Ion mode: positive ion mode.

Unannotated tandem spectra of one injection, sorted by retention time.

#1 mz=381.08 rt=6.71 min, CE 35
mz,intensity
201.04,5
219.05,6
311.92,24
313.02,100
362.89,3

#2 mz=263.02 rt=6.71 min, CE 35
mz,intensity
130.16,8
134.15,16
147.13,9
148.20,4
185.27,5
199.11,5
203.18,5
217.23,9
227.08,26
228.09,14
245.03,100
246.01,6

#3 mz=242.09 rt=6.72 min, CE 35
mz,intensity
110.13,21
138.12,3
152.22,23
156.12,19
180.07,43
189.03,8
198.07,100
206.79,8
224.08,68
225.01,26

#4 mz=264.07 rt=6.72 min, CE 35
mz,intensity
129.42,2
134.17,2
148.17,2
174.20,6
198.17,3
200.13,18
216.13,6
218.16,9
228.12,36
246.08,100
247.23,2
249.22,5

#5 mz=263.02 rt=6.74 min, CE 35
mz,intensity
129.15,8
130.25,12
134.18,27
147.20,13
148.08,3
185.00,7
192.06,3
199.11,8
202.92,5
204.19,2
209.40,3
217.03,15
227.04,23
227.97,9
245.00,100
246.02,5

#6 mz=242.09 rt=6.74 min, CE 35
mz,intensity
110.10,18
138.12,2
152.10,23
156.20,19
180.05,47
188.98,9
198.10,100
206.98,7
224.06,69
225.01,20

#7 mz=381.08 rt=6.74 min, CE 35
mz,intensity
201.03,5
219.08,6
312.04,43
313.06,100
371.47,2

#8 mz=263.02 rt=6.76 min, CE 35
mz,intensity
84.19,7
116.04,2
129.38,10
130.24,11
134.11,12
147.22,21
148.22,7
185.13,4
199.14,7
202.95,7
203.99,3
206.22,3
209.25,5
217.20,19
227.17,41
228.15,20
245.11,100
246.03,4

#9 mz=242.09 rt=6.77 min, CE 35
mz,intensity
110.23,20
138.06,2
152.11,19
156.16,18
180.18,42
188.92,9
198.14,100
206.85,8
224.07,74
225.04,18

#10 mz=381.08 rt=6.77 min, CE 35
mz,intensity
201.03,5
219.15,6
312.07,34
313.03,100
335.12,3
371.48,2

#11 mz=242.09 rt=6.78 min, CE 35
mz,intensity
110.14,19
138.03,2
152.20,24
156.12,21
180.09,46
189.04,14
198.09,100
206.34,6
206.96,10
224.05,98
224.97,44

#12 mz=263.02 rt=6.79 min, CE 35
mz,intensity
84.22,4
88.13,3
101.73,3
116.03,2
129.32,12
130.12,18
134.08,10
147.12,13
148.27,8
185.10,10
199.12,4
203.19,3
217.12,41
221.99,2
227.00,34
228.10,20
230.25,3
245.08,100

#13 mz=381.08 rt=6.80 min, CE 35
mz,intensity
200.96,2
219.14,7
290.93,2
312.00,30
313.04,100
335.24,4

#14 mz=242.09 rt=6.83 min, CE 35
mz,intensity
110.13,9
152.15,8
156.17,9
177.20,3
180.15,20
188.96,14
198.10,39
206.20,3
206.94,12
224.06,100
224.95,43

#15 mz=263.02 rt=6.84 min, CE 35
mz,intensity
129.69,5
130.32,7
134.17,10
147.32,4
148.23,8
185.13,4
199.03,9
200.26,3
203.23,2
209.25,2
217.14,30
227.08,24
228.09,19
245.12,100
246.06,4

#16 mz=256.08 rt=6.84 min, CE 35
mz,intensity
124.11,100

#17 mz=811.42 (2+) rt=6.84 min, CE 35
mz,intensity
665.77,5
666.51,11
680.15,39
680.97,12
723.05,10
727.75,5
736.70,100
737.48,27
788.23,19
789.09,6
793.76,10
1065.54,5
1066.52,5
1164.46,10
1165.53,14
1166.60,5
1221.62,5
1222.56,6

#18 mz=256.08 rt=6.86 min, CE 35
mz,intensity
124.10,100

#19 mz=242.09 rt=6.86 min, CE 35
mz,intensity
110.17,7
152.22,8
156.21,5
177.09,4
180.14,13
189.00,12
198.12,27
205.42,2
206.90,15
219.73,4
224.05,100
225.03,34
233.31,3
234.25,4
235.20,3

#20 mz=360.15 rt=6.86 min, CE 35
mz,intensity
148.13,6
199.26,6
213.14,13
223.07,13
226.04,15
227.04,26
244.14,25
259.22,8
270.16,100
294.19,22
300.17,8
316.21,6
324.11,38
325.42,7
341.35,17
342.12,42
342.98,8
350.60,25

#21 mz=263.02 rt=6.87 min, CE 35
mz,intensity
84.21,2
118.25,10
122.29,2
129.36,3
130.14,12
134.07,11
146.14,7
147.26,9
148.24,4
199.11,25
200.17,3
217.05,16
227.06,22
228.11,41
245.03,100
246.12,39

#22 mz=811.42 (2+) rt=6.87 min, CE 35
mz,intensity
666.56,12
680.19,40
681.02,14
722.79,11
723.63,4
728.44,5
736.69,100
737.52,25
788.23,14
789.04,7
793.67,8
1065.45,6
1066.50,5
1164.49,10
1165.50,17
1166.60,6
1221.82,6
1222.68,7

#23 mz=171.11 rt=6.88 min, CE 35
mz,intensity
72.23,10
85.25,3
89.09,62
99.10,2
111.13,4
125.19,12
129.09,3
135.00,3
139.02,100
143.09,8
153.07,30
154.15,10

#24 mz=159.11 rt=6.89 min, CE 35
mz,intensity
72.30,2
85.06,3
86.23,4
88.30,2
99.06,2
103.06,5
112.48,2
113.26,15
115.24,3
116.17,3
117.20,4
127.13,5
130.44,5
131.09,4
141.08,100
142.15,16
147.27,3

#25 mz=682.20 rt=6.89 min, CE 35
mz,intensity
344.00,4
372.55,11
390.86,48
397.41,20
458.89,17
472.82,78
519.84,14
552.21,51
553.00,100
554.37,5
663.91,30

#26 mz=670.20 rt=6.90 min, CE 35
mz,intensity
387.39,25
401.53,100
406.05,17
642.37,20

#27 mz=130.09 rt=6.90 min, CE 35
mz,intensity
84.14,100

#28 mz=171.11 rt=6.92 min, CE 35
mz,intensity
72.13,7
89.12,53
125.20,3
135.11,2
139.14,100
143.15,5
153.16,21
154.25,5

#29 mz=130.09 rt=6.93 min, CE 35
mz,intensity
84.17,100

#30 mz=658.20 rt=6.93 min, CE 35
mz,intensity
239.46,11
270.18,10
365.30,12
373.22,14
415.85,10
433.83,11
437.27,12
467.09,12
477.86,93
483.04,18
495.96,41
509.28,17
526.01,13
528.99,25
580.20,12
626.17,13
640.41,100
641.13,16

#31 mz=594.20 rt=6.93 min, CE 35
mz,intensity
273.08,19
314.75,16
332.98,39
333.89,55
347.06,56
352.13,33
381.09,32
397.84,15
411.06,15
413.71,41
462.12,41
463.66,26
465.13,15
495.64,48
514.20,18
546.07,18
575.82,100
577.71,26

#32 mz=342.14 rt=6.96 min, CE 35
mz,intensity
118.18,100
144.22,18
156.16,3
211.16,2
213.24,4
221.30,4
236.02,2
241.37,3
245.16,2
274.11,45
276.32,4
280.08,3
288.05,3
298.32,4
306.18,8
309.90,54
323.42,5
324.21,17

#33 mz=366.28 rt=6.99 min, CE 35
mz,intensity
151.12,7
162.02,5
179.20,14
185.13,11
204.10,17
219.04,14
236.96,15
249.08,100
267.92,7
274.15,7
277.17,5
300.32,6
305.04,12
305.82,14
319.80,7
322.09,26
348.11,18
349.04,7

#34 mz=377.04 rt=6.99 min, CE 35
mz,intensity
308.01,34
309.00,100

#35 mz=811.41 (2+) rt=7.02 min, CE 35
mz,intensity
666.08,15
679.84,21
680.53,34
722.68,11
728.18,6
736.65,100
737.52,15
788.15,15
788.95,5
793.87,4
994.42,4
1065.59,8
1066.52,4
1164.52,13
1165.52,12
1166.59,5
1221.52,6
1222.67,8

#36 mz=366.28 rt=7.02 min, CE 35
mz,intensity
173.05,4
203.29,5
204.19,8
231.23,2
236.94,4
248.98,100
277.02,3
303.17,2
304.14,3
305.21,2
321.97,13
348.58,4

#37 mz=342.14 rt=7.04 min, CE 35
mz,intensity
118.11,96
130.13,5
144.26,39
155.09,3
155.98,3
213.11,5
245.36,5
270.94,4
274.08,58
277.90,2
296.33,6
306.01,4
309.96,100
314.13,6
323.53,5
324.16,11
325.11,8
326.06,4

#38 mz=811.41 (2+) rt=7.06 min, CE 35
mz,intensity
665.78,6
666.58,9
680.00,43
680.95,12
722.70,10
727.69,5
736.61,100
737.47,19
787.93,10
788.65,14
793.07,5
801.77,5
1065.44,6
1066.53,5
1164.52,14
1165.53,10
1221.47,5
1222.59,5

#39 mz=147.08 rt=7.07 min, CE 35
mz,intensity
130.06,100

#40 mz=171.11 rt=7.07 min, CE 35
mz,intensity
72.29,11
89.18,100
97.14,2
99.07,4
109.29,3
111.22,3
113.22,3
125.18,10
127.12,3
129.15,3
135.28,5
139.10,31
141.19,5
143.08,6
153.07,44
154.16,8

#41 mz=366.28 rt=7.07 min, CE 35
mz,intensity
172.84,4
203.24,3
204.13,6
237.16,2
246.97,4
249.04,100
291.26,2
304.12,2
304.94,3
322.12,4
347.95,5
349.36,3

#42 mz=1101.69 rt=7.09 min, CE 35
mz,intensity
339.11,4
391.20,4
485.29,23
486.38,5
504.24,6
514.21,2
598.43,2
607.28,9
647.30,28
665.26,100
834.32,3
891.47,6
892.43,6
970.56,4
988.43,3
1043.55,17
1073.45,3
1083.63,35

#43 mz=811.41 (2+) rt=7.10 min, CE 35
mz,intensity
666.14,12
680.12,48
680.88,9
722.64,9
723.49,5
736.65,100
737.43,20
787.85,7
788.48,14
793.22,6
794.06,6
801.73,5
1065.44,6
1066.38,5
1164.48,13
1165.51,16
1221.62,6
1222.60,4

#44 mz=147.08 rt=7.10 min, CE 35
mz,intensity
130.07,100

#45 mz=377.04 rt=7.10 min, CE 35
mz,intensity
308.04,32
309.03,100

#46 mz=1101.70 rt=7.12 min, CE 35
mz,intensity
339.25,5
391.27,3
485.27,17
486.26,8
504.19,2
514.35,3
536.30,3
607.33,9
647.30,30
665.33,100
834.38,3
891.40,4
892.35,8
970.39,6
988.40,4
1043.46,21
1073.36,3
1083.53,32

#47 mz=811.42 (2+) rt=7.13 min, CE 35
mz,intensity
666.49,14
680.23,55
681.04,15
722.82,16
723.51,6
728.04,7
736.75,100
737.48,34
788.53,21
793.30,5
794.12,10
1065.57,7
1066.56,6
1164.62,8
1165.59,19
1166.69,7
1222.61,10
1223.68,4

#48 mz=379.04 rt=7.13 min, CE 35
mz,intensity
309.98,31
310.97,100

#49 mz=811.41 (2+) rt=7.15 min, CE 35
mz,intensity
665.75,5
666.51,10
680.13,56
680.97,13
722.66,17
723.51,7
736.27,38
736.99,100
788.20,20
788.96,8
793.61,9
1065.45,8
1066.59,5
1164.55,16
1165.59,15
1166.50,5
1221.60,6
1222.48,6

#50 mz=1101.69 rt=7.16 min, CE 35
mz,intensity
339.23,4
372.24,3
391.20,4
485.25,14
486.25,6
504.40,5
598.39,3
607.37,8
632.52,3
647.32,26
665.33,100
745.25,4
891.81,4
892.47,4
970.49,6
988.49,5
1043.44,20
1083.61,21

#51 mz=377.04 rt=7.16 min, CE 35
mz,intensity
308.00,28
309.07,100

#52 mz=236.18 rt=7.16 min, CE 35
mz,intensity
86.14,100
87.23,53
151.27,3
166.19,29
217.98,2

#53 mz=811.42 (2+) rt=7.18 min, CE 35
mz,intensity
666.17,16
679.95,23
680.56,37
722.81,13
728.64,4
736.71,100
737.49,29
788.37,14
789.03,5
793.21,6
794.05,6
802.10,4
1066.50,8
1164.52,11
1165.57,16
1166.53,7
1221.55,6
1222.57,7

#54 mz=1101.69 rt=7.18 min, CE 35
mz,intensity
339.11,4
372.23,2
391.28,3
485.34,18
486.31,9
504.33,4
598.26,3
607.32,9
647.33,24
665.35,100
745.20,3
873.60,3
891.44,8
892.41,8
970.37,5
988.68,4
1043.30,26
1083.59,29

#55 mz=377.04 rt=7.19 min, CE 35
mz,intensity
307.98,29
308.96,100

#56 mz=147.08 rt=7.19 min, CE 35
mz,intensity
130.09,100

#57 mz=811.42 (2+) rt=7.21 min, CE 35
mz,intensity
666.21,12
666.94,5
680.28,57
680.98,16
723.16,14
727.96,7
736.77,100
737.55,33
788.45,22
793.63,10
995.47,4
1065.45,6
1066.45,6
1164.82,10
1165.58,16
1166.64,5
1221.77,4
1222.62,7

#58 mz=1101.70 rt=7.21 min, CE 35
mz,intensity
339.19,3
391.40,3
485.24,16
486.08,6
504.30,5
598.35,4
607.33,8
632.22,4
647.35,26
665.21,100
745.34,4
891.33,5
892.20,7
970.44,5
988.32,3
1043.44,17
1083.05,3
1083.68,21

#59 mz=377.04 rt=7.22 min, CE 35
mz,intensity
308.07,43
308.97,100

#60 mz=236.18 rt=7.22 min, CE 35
mz,intensity
86.13,100
87.21,54
151.20,2
166.19,27
